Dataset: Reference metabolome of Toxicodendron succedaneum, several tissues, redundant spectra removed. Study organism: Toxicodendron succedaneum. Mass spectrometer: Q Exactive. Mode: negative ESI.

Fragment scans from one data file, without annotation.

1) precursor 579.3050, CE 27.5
61.9883 100

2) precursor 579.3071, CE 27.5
61.9883 100

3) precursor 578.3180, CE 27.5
61.9883 100
80.9651 2

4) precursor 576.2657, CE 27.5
61.9883 100
424.2703 3

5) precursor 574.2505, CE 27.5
61.9883 100

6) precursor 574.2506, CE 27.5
61.9883 100

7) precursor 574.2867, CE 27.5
61.9883 100

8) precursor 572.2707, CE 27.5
61.9883 100

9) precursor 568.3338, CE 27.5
61.9883 100

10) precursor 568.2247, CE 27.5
61.9883 100

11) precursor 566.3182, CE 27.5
61.9883 100

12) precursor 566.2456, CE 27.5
61.9883 100

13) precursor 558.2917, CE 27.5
61.9883 100

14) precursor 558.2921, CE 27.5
61.9883 100

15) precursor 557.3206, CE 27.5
61.9883 100

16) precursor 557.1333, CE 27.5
59.0138 4
61.9883 6
96.9602 7
98.9560 5
99.9259 16
115.9209 23
116.9287 100
117.9291 3
124.0168 3
125.0246 13
149.9958 5
168.0066 9
169.0143 9
184.9181 3
453.1231 5
471.1320 4
495.1334 2
513.1420 6
557.1328 15

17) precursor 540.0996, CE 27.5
59.0138 5
61.9883 32
71.0140 4
107.0140 6
123.0087 6
125.0245 27
126.0277 8
138.0322 7
151.0031 4
153.0557 5
165.0196 9
169.0142 44
170.0178 14
181.1236 14
182.1273 4
225.1131 15
226.1164 9
271.0246 35
299.0196 68
300.0258 9
314.0430 67
315.0506 37
327.1459 5
328.1471 10
387.1648 8
388.1685 12
477.1035 100
478.1074 12

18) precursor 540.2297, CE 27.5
61.9883 100

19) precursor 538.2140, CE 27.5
59.0138 2
61.9883 100

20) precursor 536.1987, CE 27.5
59.0138 2
61.9883 100
93.0346 6
125.0246 3
137.0245 14
138.0279 4
169.0144 3

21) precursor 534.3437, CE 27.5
61.9883 100

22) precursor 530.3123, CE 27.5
61.9883 100

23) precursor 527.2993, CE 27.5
59.0137 56
145.0292 49
204.9739 42
291.1955 100
314.3167 49
350.3922 50

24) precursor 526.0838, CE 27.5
61.9883 22
151.0038 9
178.9986 3
196.9312 3
243.0293 7
255.0291 18
271.0249 37
300.0275 68
301.0347 39
327.2487 2
451.2745 3
463.0882 100
464.0904 8

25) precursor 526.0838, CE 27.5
59.0138 5
61.9883 41
71.0138 5
78.9589 4
89.0243 3
107.0140 2
125.0248 2
151.0037 8
169.0141 2
178.9989 2
243.0288 6
255.0300 16
270.9972 3
271.0248 41
272.0276 2
300.0274 77
301.0346 34
463.0882 100
464.0897 10

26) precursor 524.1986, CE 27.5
61.9883 100
125.0246 2
169.0140 2

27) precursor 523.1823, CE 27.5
59.0138 11
61.9884 22
71.0139 8
75.0088 100
85.0295 5
95.0138 5
101.0243 6
107.0138 6
108.0218 54
109.0297 34
123.0089 15
123.0453 38
125.0244 18
139.0037 5
151.0042 7
152.0116 48
153.0196 18
153.0558 31
168.0063 5
169.0143 30
181.1239 9
211.0250 5
267.1242 4
287.2228 6
309.1339 6
479.1903 5
505.1710 5
523.1761 96

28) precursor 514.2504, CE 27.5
61.9883 100

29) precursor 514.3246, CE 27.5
61.9883 100

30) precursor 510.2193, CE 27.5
61.9883 100

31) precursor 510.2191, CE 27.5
61.9883 100

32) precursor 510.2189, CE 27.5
61.9883 100

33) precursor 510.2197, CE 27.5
61.9883 100

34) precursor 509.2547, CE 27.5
78.9591 10
96.9694 1
103.0394 3
152.9958 13
167.0014 2
214.0255 1
216.0412 1
227.0311 3
243.0273 2
259.0211 2
260.0312 1
271.0242 1
274.0093 2
281.2485 47
282.2496 2
287.0192 5
288.0273 8
301.0319 3
315.0488 1
330.0718 1
358.1056 1
491.2374 2
509.2499 100

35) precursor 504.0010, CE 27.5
59.0138 24
61.9883 100
174.9921 5
201.0258 3
202.0266 3
203.0231 4
203.9997 7
217.0028 22
218.0064 7
219.9774 51
360.0170 6
361.0135 7
361.9862 22

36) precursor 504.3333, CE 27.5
61.9883 100
69.8380 6

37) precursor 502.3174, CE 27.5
61.9883 100

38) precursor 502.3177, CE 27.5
61.9883 100

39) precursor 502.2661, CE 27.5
61.9883 100

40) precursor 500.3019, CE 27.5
61.9883 100
69.4500 4

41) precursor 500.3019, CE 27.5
61.9883 100

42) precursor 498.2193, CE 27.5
59.0138 3
61.9883 100

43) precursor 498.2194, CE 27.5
59.0138 10
61.9883 100
71.0138 2
116.9288 4
117.9290 2
336.1902 2

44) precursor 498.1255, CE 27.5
61.9883 100

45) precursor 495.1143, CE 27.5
59.0137 4
71.0136 4
101.0242 2
107.0138 8
111.0086 3
122.0372 7
123.0089 7
124.0161 3
125.0245 43
135.0448 3
136.0166 3
137.0608 95
138.0639 4
139.0032 3
151.0036 6
153.0552 3
163.0401 28
168.0068 5
169.0142 57
181.0506 100
182.0532 4
211.0238 3
271.0441 4
313.0565 28
343.1037 14
495.1117 99

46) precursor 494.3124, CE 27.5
61.9883 100

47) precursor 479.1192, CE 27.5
59.0138 15
71.0138 9
89.0244 4
101.0245 6
107.0139 16
109.0293 4
121.0294 5
123.0089 14
123.0450 4
125.0245 51
137.0243 4
139.0038 6
140.0115 4
151.0037 29
152.0107 4
163.0040 6
164.0116 6
165.0557 16
169.0142 71
170.0175 4
178.9987 16
271.0239 9
299.0195 15
313.0564 16
316.0226 15
317.0298 29
461.1083 6
479.1261 100

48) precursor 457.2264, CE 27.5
99.9258 6
100.9336 5
115.9208 100
116.9209 5
116.9287 7
172.9547 6
457.2263 4

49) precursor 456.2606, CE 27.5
61.9883 100

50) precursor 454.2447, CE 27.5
61.9883 100

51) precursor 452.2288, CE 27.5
61.9883 100
78.9591 10
171.0062 2
255.2318 6
